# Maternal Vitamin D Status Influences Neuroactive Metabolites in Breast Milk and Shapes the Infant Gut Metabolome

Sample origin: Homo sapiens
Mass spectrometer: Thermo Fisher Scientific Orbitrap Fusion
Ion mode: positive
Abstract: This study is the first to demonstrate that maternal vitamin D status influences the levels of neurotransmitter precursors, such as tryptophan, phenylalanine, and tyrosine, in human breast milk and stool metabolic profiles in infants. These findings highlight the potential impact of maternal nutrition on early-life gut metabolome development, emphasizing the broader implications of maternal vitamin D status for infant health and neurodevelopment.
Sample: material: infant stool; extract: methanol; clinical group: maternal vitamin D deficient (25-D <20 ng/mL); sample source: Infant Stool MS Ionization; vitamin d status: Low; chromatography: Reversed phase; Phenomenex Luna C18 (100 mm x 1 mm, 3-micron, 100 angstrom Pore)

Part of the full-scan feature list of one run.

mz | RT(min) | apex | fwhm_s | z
235.1623 | 13.43 | 2.8e4 | 6 | -
590.3451 | 13.44 | 2.8e4 | 10 | -
251.1853 | 13.45 | 1.1e5 | 15 | 1
321.1444 | 13.45 | 7.8e4 | 8 | 1
633.2905 | 13.45 | 6.9e4 | 8 | 1
296.2431 | 13.45 | 3.9e4 | 12 | -
606.8702 | 13.45 | 3.1e4 | 11 | -
430.3007 | 13.45 | 2.9e4 | 14 | -
195.0652 | 13.46 | 6.3e4 | 8 | -
177.0546 | 13.46 | 6.1e4 | 9 | -
303.1339 | 13.46 | 3.5e4 | 9 | 1
337.1757 | 13.46 | 3.4e4 | 9 | -
371.3289 | 13.47 | 5.7e4 | 5 | -
413.2743 | 13.48 | 3.4e4 | 13 | -
188.1645 | 13.48 | 2.8e4 | 8 | -
611.3548 | 13.49 | 1.2e5 | 12 | 1
551.2706 | 13.49 | 6.4e4 | 8 | 1
428.2614 | 13.49 | 3.5e4 | 9 | -
628.3813 | 13.50 | 6.0e4 | 12 | 2
292.1742 | 13.50 | 5.6e4 | 7 | 2
305.1131 | 13.50 | 5.0e4 | 8 | -
631.2751 | 13.50 | 3.8e4 | 8 | 1
619.8681 | 13.50 | 3.4e4 | 12 | 1
336.2169 | 13.51 | 1.0e5 | 8 | 1
470.2718 | 13.51 | 2.9e4 | 9 | 2
147.0804 | 13.52 | 8.4e4 | 15 | 1
179.1067 | 13.52 | 7.7e4 | 15 | -
611.8565 | 13.52 | 7.5e4 | 12 | 2
371.3293 | 13.52 | 5.6e4 | 12 | -
642.3972 | 13.52 | 3.1e4 | 10 | 1
312.2168 | 13.53 | 7.5e4 | 9 | 1
478.2754 | 13.53 | 6.3e4 | 8 | 1
612.2864 | 13.53 | 3.4e4 | 9 | 1
633.8696 | 13.54 | 8.4e4 | 11 | -
575.3629 | 13.55 | 3.3e4 | 10 | -
466.2332 | 13.56 | 3.3e4 | 8 | 1
114.0734 | 13.56 | 3.3e4 | 104 | -
592.3894 | 13.56 | 2.7e4 | 10 | -
633.3678 | 13.57 | 1.3e5 | 11 | -
641.8811 | 13.57 | 4.1e4 | 12 | 2
232.1455 | 13.57 | 4.0e4 | 8 | 2
220.1002 | 13.58 | 3.7e4 | 7 | -
634.3711 | 13.59 | 3.4e4 | 10 | -
381.2269 | 13.60 | 6.6e4 | 9 | 1
246.1335 | 13.60 | 2.8e4 | 7 | -
543.2960 | 13.60 | 7.9e4 | 9 | 1
474.3268 | 13.61 | 3.4e4 | 12 | 1
457.3003 | 13.61 | 3.0e4 | 13 | 1
537.3893 | 13.62 | 5.2e4 | 8 | 1
541.2803 | 13.62 | 4.9e4 | 9 | 1
254.1586 | 13.62 | 3.2e4 | 9 | -
247.1077 | 13.63 | 1.4e5 | 7 | 1
206.0812 | 13.64 | 1.2e5 | 7 | 1
400.2691 | 13.64 | 1.2e5 | 8 | 1
128.1070 | 13.64 | 1.1e5 | 19 | 1
284.1240 | 13.64 | 1.0e5 | 8 | -
130.0652 | 13.64 | 5.9e4 | 8 | -
319.1288 | 13.65 | 9.5e4 | 10 | 1
301.1182 | 13.65 | 7.8e4 | 10 | 1
386.2648 | 13.66 | 5.6e4 | 8 | 1
474.2515 | 13.66 | 3.8e4 | 8 | 1
302.1022 | 13.67 | 3.9e4 | 8 | -
195.6356 | 13.68 | 1.5e5 | 8 | 2
511.2832 | 13.68 | 3.6e4 | 8 | 1
398.2899 | 13.68 | 3.0e4 | 18 | 1
356.2180 | 13.70 | 3.7e4 | 8 | 1
361.1395 | 13.71 | 4.8e4 | 8 | 1
327.1380 | 13.72 | 3.9e4 | 10 | -
464.2176 | 13.72 | 3.6e4 | 8 | -
330.2275 | 13.72 | 3.1e4 | 9 | -
282.1019 | 13.72 | 2.9e4 | 8 | -
244.1454 | 13.73 | 8.8e4 | 12 | 2
371.3313 | 13.73 | 4.2e4 | 6 | -
466.6077 | 13.73 | 4.1e4 | 10 | -
217.1070 | 13.73 | 3.0e4 | 4 | -
565.3952 | 13.73 | 3.0e4 | 8 | 1
365.1929 | 13.73 | 3.0e4 | 7 | -
215.0239 | 13.74 | 5.2e4 | 9 | -
490.1923 | 13.74 | 2.7e4 | 9 | 1
243.0188 | 13.75 | 1.6e5 | 8 | 1
587.2856 | 13.76 | 1.2e5 | 9 | 1
299.0814 | 13.76 | 7.1e4 | 6 | 1
217.1070 | 13.76 | 4.3e4 | 2 | -
518.3530 | 13.76 | 2.9e4 | 11 | -
501.3265 | 13.76 | 2.8e4 | 11 | -
322.1859 | 13.77 | 3.8e4 | 8 | -
304.1179 | 13.78 | 3.6e4 | 9 | -
277.1281 | 13.78 | 3.5e4 | 8 | -
406.1972 | 13.78 | 3.5e4 | 8 | 1
466.9421 | 13.78 | 2.9e4 | 12 | 3
321.1444 | 13.79 | 8.7e4 | 9 | 1
303.1339 | 13.79 | 5.1e4 | 9 | 1
481.2830 | 13.80 | 6.0e4 | 11 | 3
496.2929 | 13.80 | 5.0e4 | 15 | -
424.2076 | 13.80 | 4.5e4 | 9 | -
217.1070 | 13.80 | 4.0e4 | 3 | -
294.1547 | 13.80 | 2.8e4 | 8 | -
290.1420 | 13.83 | 6.7e4 | 8 | 1
296.0811 | 13.83 | 3.8e4 | 8 | -
208.1332 | 13.84 | 8.6e4 | 7 | 1
